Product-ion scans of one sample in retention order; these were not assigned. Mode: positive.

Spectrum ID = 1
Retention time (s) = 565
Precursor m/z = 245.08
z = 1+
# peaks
#1 88.83:31
#2 89.92:14
#3 96.92:19
#4 106.97:16
#5 117.93:15
#6 119.02:29
#7 119.97:51
#8 132.87:38
#9 161.10:37
#10 162.18:23
#11 163.08:13
#12 171.11:44
#13 175.03:29
#14 181.05:26
#15 185.02:20
#16 187.02:13
#17 189.13:28
#18 198.38:21
#19 199.15:63
#20 200.05:29
#21 201.11:14
#22 203.32:19
#23 215.97:13
#24 217.07:100
#25 226.17:87
#26 227.22:42
#27 228.17:13
#28 230.19:24

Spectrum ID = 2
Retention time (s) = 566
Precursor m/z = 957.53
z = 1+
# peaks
#1 271.17:10
#2 287.13:9
#3 315.19:8
#4 331.21:33
#5 345.22:6
#6 347.24:12
#7 359.31:9
#8 375.28:22
#9 391.18:13
#10 419.33:55
#11 435.33:23
#12 463.14:16
#13 479.27:31
#14 507.38:100
#15 508.38:8
#16 523.30:62
#17 524.14:4
#18 551.36:15
#19 657.62:5
#20 658.69:7
#21 853.63:17
#22 872.60:5
#23 913.54:4
#24 924.62:10
#25 925.52:6
#26 938.46:7
#27 939.59:5
#28 941.52:5

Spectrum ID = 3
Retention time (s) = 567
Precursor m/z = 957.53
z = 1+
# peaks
#1 287.12:8
#2 315.17:7
#3 331.29:24
#4 347.30:10
#5 359.29:7
#6 375.24:19
#7 391.26:14
#8 403.40:5
#9 419.28:36
#10 420.28:8
#11 435.25:15
#12 463.26:18
#13 479.14:22
#14 480.45:5
#15 507.32:100
#16 508.30:11
#17 523.33:39
#18 551.26:10
#19 595.52:5
#20 631.35:8
#21 761.64:6
#22 839.27:4
#23 853.49:20
#24 897.66:5
#25 914.21:5
#26 925.22:6
#27 937.35:4
#28 939.53:12

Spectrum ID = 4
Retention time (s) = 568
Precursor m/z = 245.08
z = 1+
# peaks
#1 75.89:10
#2 88.19:8
#3 95.06:8
#4 117.87:10
#5 120.07:64
#6 128.88:11
#7 135.19:9
#8 146.87:7
#9 149.07:8
#10 160.85:20
#11 163.24:7
#12 171.05:51
#13 181.13:15
#14 184.94:9
#15 188.10:7
#16 189.08:31
#17 200.17:7
#18 200.95:17
#19 202.09:12
#20 209.17:15
#21 211.67:14
#22 213.15:26
#23 216.16:7
#24 217.00:100
#25 226.22:15
#26 227.09:64
#27 228.11:36
#28 230.14:7

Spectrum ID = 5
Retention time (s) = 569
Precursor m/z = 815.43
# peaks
#1 357.18:34
#2 371.28:31
#3 453.36:17
#4 467.36:37
#5 480.84:38
#6 481.69:17
#7 503.46:22
#8 531.61:16
#9 532.62:16
#10 537.34:30
#11 545.56:37
#12 551.59:19
#13 557.57:19
#14 559.37:100
#15 571.43:27
#16 572.45:24
#17 573.51:33
#18 587.62:44
#19 615.32:16
#20 669.51:16
#21 750.62:17
#22 771.71:23
#23 778.47:22
#24 779.58:18
#25 782.50:33
#26 783.54:80
#27 796.63:70
#28 797.76:45

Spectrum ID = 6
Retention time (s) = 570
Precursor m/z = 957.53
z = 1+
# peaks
#1 287.08:16
#2 309.38:15
#3 331.42:10
#4 375.25:18
#5 419.19:19
#6 435.32:12
#7 463.30:13
#8 479.35:23
#9 507.27:100
#10 523.30:30
#11 531.22:11
#12 551.52:24
#13 595.63:20
#14 609.26:23
#15 617.35:28
#16 630.95:14
#17 631.67:27
#18 657.48:15
#19 658.69:48
#20 674.50:11
#21 701.51:17
#22 783.49:23
#23 853.57:21
#24 920.98:16
#25 924.72:41
#26 925.65:36
#27 939.19:52
#28 946.02:11

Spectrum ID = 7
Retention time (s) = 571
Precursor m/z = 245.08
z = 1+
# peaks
#1 106.83:8
#2 111.07:11
#3 111.90:8
#4 119.99:55
#5 124.96:13
#6 133.04:10
#7 146.96:10
#8 148.11:9
#9 149.01:8
#10 171.02:100
#11 181.02:7
#12 184.96:12
#13 186.12:14
#14 189.14:12
#15 192.01:20
#16 198.23:7
#17 199.15:7
#18 200.01:13
#19 202.95:15
#20 213.09:39
#21 215.05:14
#22 216.08:25
#23 217.19:76
#24 226.16:32
#25 227.13:60
#26 228.07:10
#27 230.19:13
#28 245.14:22

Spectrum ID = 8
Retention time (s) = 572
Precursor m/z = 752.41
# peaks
#1 372.39:12
#2 447.54:14
#3 453.30:16
#4 478.47:12
#5 494.84:29
#6 495.45:14
#7 497.77:13
#8 548.98:26
#9 563.52:17
#10 605.41:18
#11 620.48:12
#12 621.56:12
#13 631.52:21
#14 673.75:20
#15 680.29:12
#16 691.70:14
#17 693.51:19
#18 705.63:12
#19 707.65:13
#20 708.60:16
#21 712.25:19
#22 719.06:22
#23 719.68:100
#24 720.55:65
#25 722.80:11
#26 733.50:51
#27 734.57:49
#28 736.68:21

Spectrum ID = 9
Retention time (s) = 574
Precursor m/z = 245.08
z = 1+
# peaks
#1 116.92:8
#2 120.04:75
#3 124.89:19
#4 128.98:14
#5 133.01:8
#6 142.88:13
#7 157.05:9
#8 160.95:9
#9 163.54:11
#10 170.12:13
#11 170.97:98
#12 174.75:10
#13 181.07:21
#14 186.97:14
#15 189.13:19
#16 191.98:11
#17 199.06:17
#18 202.00:11
#19 203.11:23
#20 212.17:7
#21 213.04:73
#22 216.50:12
#23 217.16:100
#24 226.06:79
#25 227.07:72
#26 228.17:15
#27 230.02:14
#28 245.21:30

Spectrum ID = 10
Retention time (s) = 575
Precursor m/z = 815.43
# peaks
#1 357.26:19
#2 481.47:18
#3 531.61:16
#4 536.31:15
#5 537.43:58
#6 538.51:18
#7 545.43:18
#8 550.76:12
#9 557.27:21
#10 558.55:41
#11 559.55:92
#12 560.59:18
#13 564.47:17
#14 572.39:30
#15 573.50:57
#16 586.64:19
#17 587.43:18
#18 643.95:15
#19 646.67:25
#20 658.93:14
#21 699.93:12
#22 753.31:13
#23 771.38:17
#24 782.31:21
#25 783.70:100
#26 796.62:17
#27 797.69:47
#28 806.70:12

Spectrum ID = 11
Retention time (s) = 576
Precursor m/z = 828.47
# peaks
#1 313.35:20
#2 479.23:10
#3 493.36:8
#4 523.46:7
#5 542.91:9
#6 545.45:22
#7 547.36:7
#8 549.50:28
#9 550.50:7
#10 551.51:23
#11 557.48:15
#12 571.46:100
#13 572.45:43
#14 573.51:55
#15 576.06:10
#16 577.55:17
#17 585.50:15
#18 586.83:9
#19 587.67:8
#20 599.49:33
#21 600.53:8
#22 658.88:8
#23 771.49:9
#24 783.50:12
#25 795.59:23
#26 796.59:12
#27 809.52:16
#28 810.46:17

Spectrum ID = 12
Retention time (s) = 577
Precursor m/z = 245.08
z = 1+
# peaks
#1 75.59:7
#2 107.16:6
#3 120.05:36
#4 121.11:8
#5 124.94:20
#6 129.02:6
#7 167.07:13
#8 170.90:79
#9 175.03:9
#10 181.01:19
#11 182.87:8
#12 184.20:7
#13 184.91:11
#14 186.01:6
#15 189.01:13
#16 192.10:8
#17 198.95:9
#18 201.09:12
#19 203.22:7
#20 211.92:7
#21 213.18:42
#22 216.38:6
#23 217.14:46
#24 226.08:36
#25 227.10:100
#26 228.21:9
#27 229.97:6
#28 245.13:20

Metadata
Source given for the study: Staphylococcus aureus
MS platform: LTQ Orbitrap XL
Preparation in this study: Staphylococcus aureus culture extracts analysed by UPLC-MS on an LTQ Orbitrap XL.
Title: Targeted and Untargeted Analysis of Secondary Metabolites to Monitor Growth and Quorum Sensing Inhibition for Methicillin-resistant Staphylococcus aureus (MRSA)
